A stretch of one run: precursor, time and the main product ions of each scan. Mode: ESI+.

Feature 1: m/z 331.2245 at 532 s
331.224:100 105.962:6

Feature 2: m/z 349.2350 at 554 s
349.235:100 206.771:8 123.003:7 57.049:5

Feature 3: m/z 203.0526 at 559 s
203.050:100 147.117:5 105.070:3 95.086:3 158.932:2 185.132:2 119.085:2 109.928:2 82.073:2

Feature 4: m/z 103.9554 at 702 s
62.929:100 60.081:58 58.066:6

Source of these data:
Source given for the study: environmental samples
Instrument: Q Exactive
This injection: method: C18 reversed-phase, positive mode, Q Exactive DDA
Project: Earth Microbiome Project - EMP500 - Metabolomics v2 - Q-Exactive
